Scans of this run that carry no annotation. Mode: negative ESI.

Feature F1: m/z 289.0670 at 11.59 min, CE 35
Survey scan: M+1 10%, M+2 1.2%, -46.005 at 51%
Major, >15%:
243.0308

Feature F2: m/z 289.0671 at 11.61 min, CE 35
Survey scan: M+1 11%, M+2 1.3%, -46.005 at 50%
Major, >15%:
243.0111

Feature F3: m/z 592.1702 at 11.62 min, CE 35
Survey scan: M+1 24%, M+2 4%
Major, >15%:
347.9504, 304.1138, 207.0737
Minor, <15%:
347.2064, 270.1751

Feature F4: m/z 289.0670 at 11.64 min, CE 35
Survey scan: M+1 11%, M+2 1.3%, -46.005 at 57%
Major, >15%:
243.0277

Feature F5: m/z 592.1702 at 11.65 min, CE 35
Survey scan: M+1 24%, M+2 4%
Major, >15%:
348.0536, 304.0651, 207.0971
Minor, <15%:
270.2025

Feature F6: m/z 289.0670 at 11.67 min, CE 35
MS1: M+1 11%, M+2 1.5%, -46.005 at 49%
Major, >15%:
243.0641

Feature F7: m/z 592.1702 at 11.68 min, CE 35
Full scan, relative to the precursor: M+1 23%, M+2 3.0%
Major, >15%:
347.9070, 304.1733, 207.0285
Minor, <15%:
347.1750, 270.2121

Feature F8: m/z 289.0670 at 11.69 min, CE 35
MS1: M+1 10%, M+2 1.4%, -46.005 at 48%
Major, >15%:
243.0250

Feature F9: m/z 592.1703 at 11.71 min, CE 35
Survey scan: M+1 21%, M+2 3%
Major, >15%:
347.9714, 347.3062, 304.0801, 207.0136
Minor, <15%:
270.1187, 243.2041

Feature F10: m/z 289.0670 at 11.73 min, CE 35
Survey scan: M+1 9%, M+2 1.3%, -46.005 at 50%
Major, >15%:
243.0310

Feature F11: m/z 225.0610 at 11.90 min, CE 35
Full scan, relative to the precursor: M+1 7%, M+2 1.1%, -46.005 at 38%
Major, >15%:
178.9959

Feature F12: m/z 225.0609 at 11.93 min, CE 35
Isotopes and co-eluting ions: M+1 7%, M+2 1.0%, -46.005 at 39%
Major, >15%:
178.9761

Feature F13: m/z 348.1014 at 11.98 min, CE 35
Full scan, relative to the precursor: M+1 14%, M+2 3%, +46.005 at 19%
Major, >15%:
304.0806, 207.0474

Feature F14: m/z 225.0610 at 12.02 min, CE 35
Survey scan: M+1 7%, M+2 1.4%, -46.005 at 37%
Major, >15%:
178.9811

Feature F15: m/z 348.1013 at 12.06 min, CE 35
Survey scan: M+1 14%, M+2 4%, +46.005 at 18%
Major, >15%:
304.1297, 207.0438
Minor, <15%:
213.1370

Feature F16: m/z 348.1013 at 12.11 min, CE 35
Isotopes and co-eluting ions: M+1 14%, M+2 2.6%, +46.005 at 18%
Major, >15%:
304.0445, 207.0147

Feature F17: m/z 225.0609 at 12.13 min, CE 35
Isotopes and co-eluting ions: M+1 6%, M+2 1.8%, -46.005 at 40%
Major, >15%:
178.9946

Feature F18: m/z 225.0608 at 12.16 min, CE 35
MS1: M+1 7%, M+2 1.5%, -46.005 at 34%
Major, >15%:
178.9649

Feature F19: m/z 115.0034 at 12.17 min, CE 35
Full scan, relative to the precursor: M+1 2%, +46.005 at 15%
Major, >15%:
70.9975

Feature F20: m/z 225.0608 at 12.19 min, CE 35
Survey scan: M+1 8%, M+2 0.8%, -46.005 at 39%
Major, >15%:
178.9767

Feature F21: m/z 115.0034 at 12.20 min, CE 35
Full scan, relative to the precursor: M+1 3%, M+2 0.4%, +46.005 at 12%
Major, >15%:
70.9689

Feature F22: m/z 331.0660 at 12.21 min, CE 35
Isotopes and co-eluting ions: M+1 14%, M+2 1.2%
Major, >15%:
313.0295, 271.0904, 211.0771, 193.0234, 169.0946
Minor, <15%:
241.0300, 222.9899, 183.1625, 167.1182, 125.1281

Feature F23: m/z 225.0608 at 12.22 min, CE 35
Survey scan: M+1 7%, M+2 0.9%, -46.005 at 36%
Major, >15%:
178.9697

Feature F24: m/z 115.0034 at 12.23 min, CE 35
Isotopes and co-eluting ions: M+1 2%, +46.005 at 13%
Major, >15%:
70.9820

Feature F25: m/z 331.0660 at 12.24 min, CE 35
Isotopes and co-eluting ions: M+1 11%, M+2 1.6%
Major, >15%:
313.0298, 271.1035, 210.9903, 193.0419, 169.0028
Minor, <15%:
241.1328, 223.0992, 167.1203, 125.0329

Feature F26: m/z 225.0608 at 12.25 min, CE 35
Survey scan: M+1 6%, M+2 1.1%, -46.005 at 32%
Major, >15%:
179.0501

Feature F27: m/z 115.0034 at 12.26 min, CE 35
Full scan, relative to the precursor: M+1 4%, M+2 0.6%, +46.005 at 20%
Major, >15%:
70.9774

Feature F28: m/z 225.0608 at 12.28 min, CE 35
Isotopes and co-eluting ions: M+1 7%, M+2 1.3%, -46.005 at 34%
Major, >15%:
179.0334

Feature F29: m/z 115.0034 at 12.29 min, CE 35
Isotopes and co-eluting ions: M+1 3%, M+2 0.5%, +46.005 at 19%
Major, >15%:
70.9724

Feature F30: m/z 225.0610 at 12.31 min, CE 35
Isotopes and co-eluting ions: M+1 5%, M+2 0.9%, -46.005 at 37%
Major, >15%:
179.0708

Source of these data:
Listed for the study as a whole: Jatropha curcas, blank sample
MS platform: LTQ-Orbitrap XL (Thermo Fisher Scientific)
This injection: isolate: KDRI2022_SE15_JC0002; organism: Jatropha curcas; tissue: fruit; dev stage: stage 2
Dataset: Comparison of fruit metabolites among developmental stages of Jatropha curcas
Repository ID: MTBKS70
